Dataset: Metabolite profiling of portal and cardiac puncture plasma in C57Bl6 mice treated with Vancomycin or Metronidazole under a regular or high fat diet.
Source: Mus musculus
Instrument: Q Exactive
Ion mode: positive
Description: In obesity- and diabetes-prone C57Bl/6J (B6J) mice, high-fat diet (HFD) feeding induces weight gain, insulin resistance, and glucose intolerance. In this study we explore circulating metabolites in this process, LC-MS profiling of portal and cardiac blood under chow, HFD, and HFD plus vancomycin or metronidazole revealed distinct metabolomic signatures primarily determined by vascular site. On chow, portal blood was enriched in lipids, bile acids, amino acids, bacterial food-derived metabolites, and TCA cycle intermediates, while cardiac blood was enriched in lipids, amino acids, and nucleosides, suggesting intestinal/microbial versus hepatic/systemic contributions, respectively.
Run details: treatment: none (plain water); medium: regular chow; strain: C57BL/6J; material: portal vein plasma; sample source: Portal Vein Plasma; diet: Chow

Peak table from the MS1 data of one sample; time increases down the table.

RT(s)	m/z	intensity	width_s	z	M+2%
139	115.075	1.6e5	3	-	-
139	161.132	1.6e5	2	-	-
140	246.058	1.0e6	2	1	-
140	224.184	8.4e5	3	1	-
140	200.163	3.6e5	2	-	-
140	346.146	3.4e5	2	-	-
140	289.246	2.4e5	2	-	-
140	279.091	6.2e5	2	1	-
140	263.147	2.8e5	4	-	-
140	189.063	2.7e5	3	-	-
140	252.215	2.0e5	3	-	-
140	194.084	1.8e5	3	-	-
140	333.142	1.9e6	5	-	-
140	253.052	8.2e5	3	-	-
140	370.059	6.2e5	3	1	-
140	230.174	6.1e5	3	1	-
140	159.101	4.9e5	5	-	-
140	232.131	2.8e5	3	-	-
140	212.163	5.7e5	2	1	-
140	145.060	2.4e5	4	-	-
141	232.068	6.3e5	4	-	-
141	186.148	2.7e5	4	-	-
141	182.019	2.1e5	4	-	-
141	139.075	8.1e5	3	1	-
141	424.360	3.8e5	4	1	-
141	244.225	3.7e5	3	-	-
141	276.128	3.1e5	3	-	-
141	249.031	2.9e5	3	-	-
141	308.204	1.7e5	4	-	-
141	274.076	1.9e6	6	-	-
141	342.064	8.7e5	4	1	-
141	210.111	2.7e5	4	-	-
142	102.091	8.0e5	3	-	-
142	191.106	5.4e5	3	1	-
142	242.210	5.1e5	6	1	-
142	198.148	4.2e5	5	1	-
142	242.173	4.0e5	4	1	-
142	424.303	2.1e5	4	-	-
142	171.050	1.8e5	8	-	-
142	149.026	9.3e5	7	-	-
143	216.158	7.6e5	6	-	-
143	302.230	5.1e5	6	1	-
143	275.080	1.8e5	6	-	-
143	128.045	3.9e5	7	-	-
143	212.091	2.7e5	6	-	-
143	217.055	1.4e6	7	1	-
143	174.050	1.3e6	8	1	-
143	361.137	9.4e5	11	1	-
143	203.076	5.8e5	7	-	-
144	305.157	2.1e5	9	-	-
144	240.158	2.7e5	11	-	-
144	357.276	2.1e5	4	1	-
144	172.132	6.3e5	6	-	-
145	171.148	2.5e6	6	1	-
146	288.215	7.8e5	5	1	-
146	202.143	4.8e5	10	-	-
146	184.132	4.1e5	7	-	-
146	223.987	4.0e5	114	-	-
146	397.380	1.9e5	6	1	-
146	287.185	1.8e5	6	-	-
147	150.057	2.4e5	7	-	-
147	346.166	1.9e5	28	-	-
148	269.184	3.3e5	22	1	-
148	682.121	1.6e5	8	-	-
149	426.318	5.7e5	7	-	-
149	373.271	3.1e5	7	1	-
149	216.194	1.1e6	6	1	-
149	274.199	8.1e5	7	1	-
149	332.252	5.1e5	17	-	-
149	391.281	5.0e5	10	-	-
149	256.189	2.1e5	8	-	-
150	128.106	2.9e5	32	-	-
151	132.101	2.4e6	18	-	-
151	258.058	2.0e6	7	1	-
151	288.198	1.2e6	17	-	-
151	170.117	8.7e5	10	-	-
151	188.127	4.2e5	11	-	-
151	180.064	1.1e6	11	-	-
152	461.855	3.7e5	13	1	95
152	105.033	2.5e5	11	-	-
152	146.059	2.1e5	8	-	-
153	86.096	4.6e5	19	-	-
154	165.057	4.0e5	12	-	-
154	251.183	2.9e5	14	1	-
154	295.046	2.7e5	19	-	-
154	114.029	1.9e5	14	-	-
154	151.005	7.0e5	23	-	-
154	128.070	1.7e5	17	-	-
155	171.075	1.2e6	15	-	-
155	131.048	1.9e6	11	1	-
155	177.090	9.0e5	8	-	-
155	207.083	1.8e5	11	-	-
156	156.101	1.1e6	19	1	-
156	223.025	6.1e5	23	-	-
156	206.080	1.7e6	11	-	-
156	247.053	7.8e5	8	-	-
156	260.184	2.2e5	12	-	-
156	288.079	1.9e5	9	-	-
157	144.981	2.0e5	1	-	-
157	165.075	2.3e5	16	-	-
158	135.080	3.3e5	18	-	-
158	193.142	8.2e5	13	-	-
158	299.147	3.4e5	16	-	-
158	184.046	4.0e5	44	-	-
159	121.028	2.0e5	13	-	-
159	135.101	3.6e5	81	-	-
160	208.096	6.0e5	13	-	-
160	196.059	1.6e5	14	-	-
161	228.158	2.7e5	13	-	-
161	190.125	1.7e5	11	-	-
162	141.040	4.7e5	30	-	-
162	200.127	2.0e5	16	-	-
162	338.047	5.0e5	55	-	-
165	195.083	6.5e5	13	-	-
166	259.187	3.4e5	10	1	-
167	76.039	3.4e5	14	-	-
168	239.138	2.2e5	17	1	-
169	717.054	2.6e5	55	-	-
169	247.106	2.8e6	14	-	-
169	233.090	2.2e6	12	1	-
169	130.064	4.2e5	12	-	-
169	237.168	2.6e5	17	1	-
169	292.163	2.1e5	12	-	-
169	232.117	1.7e5	39	-	-
169	74.060	4.6e5	11	-	-
170	144.981	1.9e5	1	-	-
170	217.055	1.4e6	18	-	-
170	174.050	1.1e6	18	-	-
170	174.112	7.6e5	15	-	-
170	243.096	3.5e5	19	-	-
170	186.111	3.2e5	15	-	-
170	244.062	1.8e5	51	-	-
170	166.052	1.7e5	14	-	-
170	248.109	3.9e5	14	-	-
171	128.053	1.9e5	19	-	-
171	201.101	1.9e5	14	-	-
171	320.131	1.7e5	23	-	-
171	294.138	2.7e5	16	-	-
174	165.111	2.9e5	16	-	-
174	249.081	1.6e5	17	-	-
174	181.052	1.1e6	18	1	-
174	160.096	8.1e5	13	-	-
174	172.096	6.5e5	12	1	-
174	373.271	2.9e5	22	-	-
174	709.066	2.4e5	56	-	-
175	715.058	4.4e5	57	-	-
175	83.049	4.7e5	12	1	-
175	340.045	4.1e5	56	-	-
175	336.050	2.6e5	56	-	-
175	499.054	2.1e5	55	-	-
175	137.070	1.9e5	10	-	-
175	342.042	1.8e5	53	-	-
175	158.080	1.9e6	12	1	-
175	267.095	3.2e5	16	1	-
175	141.054	2.9e5	23	-	-
175	444.054	2.9e5	55	-	-
175	337.173	2.7e5	18	-	-
175	106.064	3.5e5	12	-	-
176	139.038	3.4e5	21	-	-
177	713.060	5.5e5	55	-	-
177	99.043	2.4e5	21	-	-
177	285.045	1.9e5	55	-	-
178	711.063	4.4e5	55	1	-
178	156.065	2.7e5	18	-	-
179	446.051	3.5e5	56	-	-
179	448.048	2.2e5	55	-	-
180	179.127	4.0e5	18	1	-
180	246.078	3.2e5	22	-	-
180	262.036	2.6e5	12	1	-
180	76.271	2.5e5	12	-	-
180	355.260	1.8e5	21	-	-
180	497.057	1.7e5	56	-	-
182	81.033	2.1e5	20	-	-
183	130.085	5.8e5	2	-	-
183	117.054	3.9e5	21	-	-
183	332.131	2.7e5	22	-	-
183	133.049	2.6e5	21	-	-
183	97.039	2.3e5	13	-	-
183	76.272	3.8e5	13	-	-
183	91.021	1.8e5	12	-	-
184	114.037	4.9e5	22	-	-
187	426.318	5.3e5	23	-	-
187	111.055	1.9e5	10	-	-
187	166.085	1.7e5	15	-	-
187	230.137	3.6e5	14	-	-
187	404.261	2.5e5	19	1	-
187	270.187	2.0e5	20	-	-
188	76.271	4.5e5	15	-	-
188	128.045	2.7e5	17	-	-
188	208.096	5.0e5	13	-	-
188	286.210	2.5e6	20	1	2
188	269.184	1.3e6	20	-	-
188	251.101	1.1e6	15	-	-
188	347.121	8.3e5	22	-	-
188	130.086	8.0e5	11	1	-
188	131.117	6.1e5	20	-	-
188	212.163	4.8e5	18	-	-
188	203.076	3.1e5	19	-	-
188	204.085	1.9e5	13	-	-
189	144.981	2.1e5	1	-	-
189	146.979	1.9e5	1	-	-
189	244.153	1.7e5	15	-	-
191	130.049	9.8e5	13	-	-
192	194.047	2.1e6	12	1	-
192	178.052	3.9e5	12	-	-
192	86.096	3.9e5	16	-	-
192	144.981	3.3e5	1	-	-
192	146.979	2.2e5	1	-	-
193	348.125	1.7e5	21	-	-
194	688.469	1.4e6	29	-	-
194	224.090	6.7e5	16	-	-
194	162.054	2.9e5	18	-	-
194	331.268	2.6e5	20	-	-
195	669.456	1.7e5	17	1	-
196	708.445	4.4e5	13	-	-
197	291.168	2.4e6	17	1	2
197	668.453	3.7e5	24	-	-
197	709.448	1.6e5	13	-	-
198	223.153	6.9e5	20	1	-
198	76.384	2.1e5	21	-	-
198	731.521	6.2e5	12	1	11
198	76.272	5.8e5	14	-	-
198	146.080	3.8e5	15	1	-
198	689.472	2.7e5	25	1	-
198	86.096	2.6e5	5	-	-
203	199.143	6.6e5	16	1	-
203	774.213	5.7e5	7	-	-
203	697.205	3.5e5	9	1	36
203	266.184	1.6e5	12	-	-
204	632.166	1.4e6	8	1	12
204	668.143	1.3e6	6	1	26
204	667.135	1.0e6	9	-	-
204	652.148	9.3e5	6	1	29
204	685.168	8.7e5	7	1	34
204	614.176	3.7e5	6	1	-
204	667.178	3.3e5	6	1	-
204	74.351	2.0e5	5	-	-
204	657.198	1.7e5	7	1	-
204	651.139	1.7e5	9	-	-
204	631.157	2.8e5	8	-	-
204	674.129	2.0e5	8	1	37
204	775.217	2.6e5	6	1	-
204	790.208	2.0e5	6	1	-
206	74.060	3.0e5	14	-	-
206	114.091	3.6e5	57	1	-
207	135.101	2.6e5	82	-	-
207	165.111	5.2e5	17	-	-
207	669.131	2.2e5	8	-	-
207	190.052	2.9e5	14	-	-
208	666.126	2.2e5	13	-	-
208	267.132	1.7e5	13	-	-
208	192.068	3.4e5	12	-	-
209	144.065	3.3e5	18	1	9
209	299.977	2.3e5	22	-	-
210	238.106	2.9e5	12	-	-
210	208.063	1.5e6	11	1	5
210	239.138	5.5e5	14	-	-
210	144.981	2.4e5	1	-	-
211	132.065	2.8e5	13	-	-
212	114.054	3.3e5	13	-	-
213	131.056	3.8e5	7	-	-
213	281.194	2.2e5	20	-	-
215	231.071	1.2e6	17	1	-
215	211.188	1.0e6	14	-	-
215	188.065	7.6e5	17	1	-
215	131.056	4.1e5	10	-	-
215	181.032	1.3e6	14	-	-
215	156.039	2.4e5	17	-	-
216	199.045	2.2e5	17	-	-
216	157.071	2.9e5	19	-	-
217	74.096	7.5e5	16	-	-
218	121.067	2.3e5	11	-	-
218	160.047	2.3e5	17	-	-
218	269.072	1.8e5	15	-	-
219	86.096	2.3e5	3	-	-
219	160.054	7.2e5	17	-	-
220	254.100	3.5e5	15	1	-
220	270.168	3.4e5	14	-	-
220	241.038	7.2e5	12	-	-
220	285.092	6.2e5	10	1	-
220	211.070	2.7e5	17	-	-
220	88.039	1.7e5	12	-	-
221	123.050	3.0e5	2	-	-
221	436.157	4.1e5	21	1	-
222	162.021	1.5e6	12	1	-
222	251.076	9.1e5	17	-	-
222	301.086	1.8e5	10	-	-
222	222.024	1.3e6	11	-	-
222	256.029	9.0e5	12	1	12
222	177.040	6.5e5	12	-	-
222	216.122	5.0e5	12	1	-
222	226.035	2.1e5	11	-	-
222	123.059	3.7e5	10	-	-
222	226.142	8.7e5	13	-	-
222	178.032	4.7e5	12	-	-
222	275.104	2.6e5	15	-	-
223	147.076	1.2e6	12	1	-
223	242.030	8.9e5	12	-	-
223	174.021	1.7e5	11	-	-
223	130.031	4.0e5	10	-	-
223	158.080	3.3e5	10	-	-
224	224.039	2.2e6	10	-	-
224	130.049	2.1e6	13	-	-
224	263.104	2.0e5	12	-	-
224	210.024	1.6e5	11	-	-
224	129.065	1.2e6	12	-	-
224	185.127	9.7e5	11	-	-
224	115.050	7.2e5	19	-	-
224	137.045	6.8e5	17	-	-
224	316.137	2.4e5	12	-	-
224	210.113	1.8e5	6	-	-
224	153.054	7.6e5	19	-	-
224	88.021	4.8e5	10	-	-
224	250.986	3.5e5	37	-	-
224	240.158	2.1e5	11	1	-
224	218.101	2.1e5	13	-	-
224	269.097	1.9e5	9	-	-
224	529.357	1.6e5	14	-	-
224	247.091	1.1e6	19	-	-
225	74.096	7.7e5	6	1	-
225	124.052	3.5e5	10	-	-
226	314.085	2.0e5	6	-	-
226	200.091	1.7e5	14	-	-
226	209.116	2.5e5	25	-	-
226	227.126	2.4e5	22	-	-
227	209.137	8.4e5	16	-	-
227	170.080	2.4e5	12	-	-
227	154.043	2.2e5	13	-	-
228	190.070	6.6e5	13	1	-
228	238.142	4.5e5	11	-	-
228	172.059	3.9e5	13	-	-
228	123.051	2.3e5	3	-	-
230	162.075	6.2e5	14	-	-
231	302.121	8.5e5	16	-	-
231	230.101	7.2e5	13	1	-
231	132.065	4.4e5	11	-	-
231	90.054	2.8e5	12	-	-
231	173.077	1.6e5	15	-	-
231	406.204	2.2e5	19	-	-
233	131.533	2.2e5	1	-	-
233	111.020	1.7e5	1	-	-
234	152.099	2.5e5	16	1	-
234	133.085	2.7e5	20	-	-
235	168.122	7.5e5	16	-	-
235	369.349	2.4e5	3	-	-
237	130.158	4.1e5	15	-	-
237	89.059	2.4e5	26	-	-
237	480.275	3.9e5	14	-	-
238	498.285	4.2e5	14	-	-
240	139.049	1.4e6	4	-	-
241	284.204	2.8e5	14	-	-
241	139.049	1.6e6	6	-	-
241	342.042	4.4e5	20	-	-
241	146.059	3.2e5	9	-	-
242	288.106	2.5e5	5	-	-
242	121.039	6.4e5	9	-	-
242	177.043	4.2e5	15	-	-
242	179.040	3.8e5	18	-	-
242	251.126	1.9e5	7	-	-
242	120.044	1.9e5	6	-	-
242	336.050	6.4e5	21	-	-
242	267.178	6.0e5	13	-	-
242	107.052	2.4e5	10	-	-
242	146.055	2.3e5	2	-	-
242	283.048	3.1e5	20	-	-
242	86.096	2.1e5	2	-	-
243	462.194	3.1e5	7	-	-
243	134.059	2.4e5	2	-	-
243	138.054	2.4e5	7	-	-
243	316.084	2.3e5	5	-	-
243	354.064	4.0e5	10	-	-
243	199.107	3.6e5	3	-	-
243	393.048	3.0e5	18	-	-
243	74.096	1.0e6	18	-	-
243	212.112	9.0e5	2	1	-
243	189.061	5.6e5	16	-	-
243	145.049	4.1e5	2	-	-
243	180.086	3.3e5	3	-	-
243	163.059	3.2e5	2	-	-
243	127.038	2.1e5	3	-	-
243	188.091	1.9e5	5	-	-
243	128.106	1.7e5	9	-	-
244	116.070	1.8e6	2	-	-
244	136.061	1.6e6	11	-	-
244	251.089	8.6e5	8	-	-
244	202.106	5.5e5	6	1	-
244	146.055	5.3e5	3	-	-
244	505.864	4.7e5	3	1	-
244	178.052	4.2e5	3	-	-
244	171.101	3.8e5	6	-	-
244	104.045	3.6e5	3	-	-
244	284.052	3.0e5	9	-	-
244	297.142	2.7e5	9	-	-
244	187.095	1.9e5	13	-	-
244	183.075	1.8e5	7	-	-
244	228.194	2.2e5	15	-	-
244	136.042	2.1e5	3	-	-
244	184.096	1.9e5	13	-	-
244	99.043	1.9e5	6	-	-
244	212.127	1.7e5	12	-	-
